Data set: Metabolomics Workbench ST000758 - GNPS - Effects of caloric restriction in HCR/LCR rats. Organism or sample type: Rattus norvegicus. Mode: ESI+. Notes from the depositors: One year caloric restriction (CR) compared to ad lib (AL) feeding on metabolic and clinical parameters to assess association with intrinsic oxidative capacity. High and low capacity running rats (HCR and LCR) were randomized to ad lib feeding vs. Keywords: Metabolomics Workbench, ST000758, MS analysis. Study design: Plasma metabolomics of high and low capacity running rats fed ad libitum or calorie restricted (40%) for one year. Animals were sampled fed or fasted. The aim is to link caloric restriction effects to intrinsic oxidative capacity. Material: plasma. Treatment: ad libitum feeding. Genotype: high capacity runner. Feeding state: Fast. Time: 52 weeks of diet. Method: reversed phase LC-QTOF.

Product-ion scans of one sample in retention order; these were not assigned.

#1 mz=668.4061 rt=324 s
- MAJOR [15-100%]: 651.378; 595.315; 668.401; 159.080
- MINOR [0-15%]: 533.423; 539.256; 253.120; 231.077; 309.182; 215.142; 623.350; 615.487; 493.381; 175.013

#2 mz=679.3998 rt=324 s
- MAJOR [15-100%]: 679.395; 340.356
- MINOR [0-15%]: 59.063; 621.336; 621.366; 619.427; 314.278; 184.067

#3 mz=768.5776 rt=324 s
- MAJOR [15-100%]: 768.574; 369.352; 383.328; 733.555
- MINOR [0-15%]: 367.337; 715.523; 347.185; 439.340; 751.549; 365.201; 589.491; 733.522; 477.333; 750.549

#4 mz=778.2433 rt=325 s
- MAJOR [15-100%]: 778.235; 413.267; 184.073
- MINOR [0-15%]: 356.069; 743.178; 373.098; 355.067; 372.102; 743.206; 445.117; 357.063; 371.105; 447.122; 281.052

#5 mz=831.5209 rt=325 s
- MAJOR [15-100%]: 831.531; 786.507; 813.616
- MINOR [0-15%]: 568.338; 219.173; 184.072; 702.386; 350.177; 369.355; 786.559; 185.076; 350.166; 772.510; 401.208

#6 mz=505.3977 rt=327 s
- MAJOR [15-100%]: 505.401; 59.062; 470.373
- MINOR [0-15%]: 432.356; 488.334; 425.371; 392.290; 408.344; 386.278; 431.345; 387.144; 488.390; 167.069; 117.039

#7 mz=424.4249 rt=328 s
- MAJOR [15-100%]: 59.064; 364.260; 239.146; 407.337; 424.422; 407.363; 133.091; 149.019
- MINOR [0-15%]: 89.064; 149.025; 325.278; 195.120; 407.284; 71.091

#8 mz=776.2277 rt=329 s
- MAJOR [15-100%]: 776.236; 355.071; 371.101; 429.091; 445.122
- MINOR [0-15%]: 281.049; 503.110; 741.199; 341.018; 184.073; 223.061; 415.035; 266.998; 297.081

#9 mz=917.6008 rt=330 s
- MAJOR [15-100%]: 917.604; 470.370; 219.175; 471.372
- MINOR [0-15%]: 524.284; 469.364; 631.322; 469.335; 470.337; 686.391; 743.446; 575.257; 217.161; 630.320

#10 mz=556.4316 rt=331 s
- MAJOR [15-100%]: 556.438; 371.233
- MINOR [0-15%]: 369.342; 539.411; 538.430; 161.138; 429.366; 539.435; 538.405; 367.333; 357.072; 223.069; 188.093; 384.338

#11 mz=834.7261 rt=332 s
- MAJOR [15-100%]: 469.366; 816.588; 775.529; 427.380; 184.074; 834.720; 469.329; 444.403
- MINOR [0-15%]: 388.356; 573.482; 799.598; 651.560; 185.117; 775.577

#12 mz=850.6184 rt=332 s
- MAJOR [15-100%]: 832.583; 184.073
- MINOR [0-15%]: 791.507; 667.531; 790.507

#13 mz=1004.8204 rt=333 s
- MAJOR [15-100%]: 558.452; 369.351; 540.442; 1004.823
- MINOR [0-15%]: 951.660; 933.709; 969.656; 969.697; 614.458; 951.698; 986.745; 986.608; 540.420; 605.502

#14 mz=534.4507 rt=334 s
- MAJOR [15-100%]: 534.448; 88.113
- MINOR [0-15%]: 454.368; 88.076; 517.414; 363.153; 156.140; 166.077; 165.073; 88.872; 144.141

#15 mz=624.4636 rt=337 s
- MAJOR [15-100%]: 624.463; 589.476; 369.348; 384.339; 571.471
- MINOR [0-15%]: 607.454; 606.469; 622.476; 333.247; 255.083; 589.507; 231.207; 508.443; 400.009

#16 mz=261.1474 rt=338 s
- MAJOR [15-100%]: 98.975; 160.041; 141.041; 140.004; 99.982; 158.997; 159.030; 160.002; 201.029; 159.043
- MINOR [0-15%]: 215.140; 143.053; 141.001

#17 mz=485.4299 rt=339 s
- MAJOR [15-100%]: 485.429; 59.065; 467.280
- MINOR [0-15%]: 271.284; 467.363; 383.008; 127.068; 102.126

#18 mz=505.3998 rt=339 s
- MAJOR [15-100%]: 505.398; 59.063

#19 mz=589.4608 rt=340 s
- MAJOR [15-100%]: 485.419; 370.357; 369.358; 259.238; 545.458; 484.396; 59.063; 247.255; 429.385
- MINOR [0-15%]: 149.135; 135.117; 484.424; 161.131; 367.344

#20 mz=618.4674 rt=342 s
- MAJOR [15-100%]: 369.351; 618.467; 88.113
- MINOR [0-15%]: 601.449; 149.019; 558.452; 384.341; 161.131; 273.267; 395.379; 233.226; 135.114; 228.196; 243.204

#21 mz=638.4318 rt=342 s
- MAJOR [15-100%]: 638.431; 621.309; 88.112; 509.186; 565.246
- MINOR [0-15%]: 603.491; 279.114; 335.177; 453.122; 271.200; 397.066

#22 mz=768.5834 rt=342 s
- MAJOR [15-100%]: 369.353; 184.073; 383.330; 367.339; 733.546
- MINOR [0-15%]: 365.196; 709.402; 751.534; 751.560; 715.521; 439.334; 733.516; 219.219; 383.199

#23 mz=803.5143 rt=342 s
- MAJOR [15-100%]: 219.175; 220.178; 786.532; 221.180
- MINOR [0-15%]: 730.469

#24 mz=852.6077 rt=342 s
- MAJOR [15-100%]: 852.605; 834.599
- MINOR [0-15%]: 184.073; 806.506; 792.520

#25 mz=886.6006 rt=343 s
- MAJOR [15-100%]: 886.609; 810.598
- MINOR [0-15%]: 103.085; 842.488; 102.128; 479.483; 446.375; 599.485; 518.310; 449.148; 184.073; 432.187; 103.134; 219.171

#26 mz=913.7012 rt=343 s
- MAJOR [15-100%]: 826.593; 808.580; 184.072
- MINOR [0-15%]: 855.563; 808.641

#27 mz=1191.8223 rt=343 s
- MAJOR [15-100%]: 801.550; 219.174
- MINOR [0-15%]: 784.523; 1191.810; 728.469

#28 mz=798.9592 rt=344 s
- MAJOR [15-100%]: 391.283; 149.023
- MINOR [0-15%]: 167.035; 780.544; 279.156; 369.351; 780.596; 781.616; 763.583; 261.146; 184.076; 408.309; 605.481; 113.134

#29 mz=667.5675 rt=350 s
- MAJOR [15-100%]: 667.565
- MINOR [0-15%]: 59.064; 543.495; 650.534; 370.358; 649.514; 369.349; 482.227; 632.497; 650.377; 271.174; 277.080; 607.496; 650.423

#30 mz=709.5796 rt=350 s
- MAJOR [15-100%]: 709.583; 650.510
- MINOR [0-15%]: 526.518; 692.522; 496.503; 520.499; 502.497; 590.487
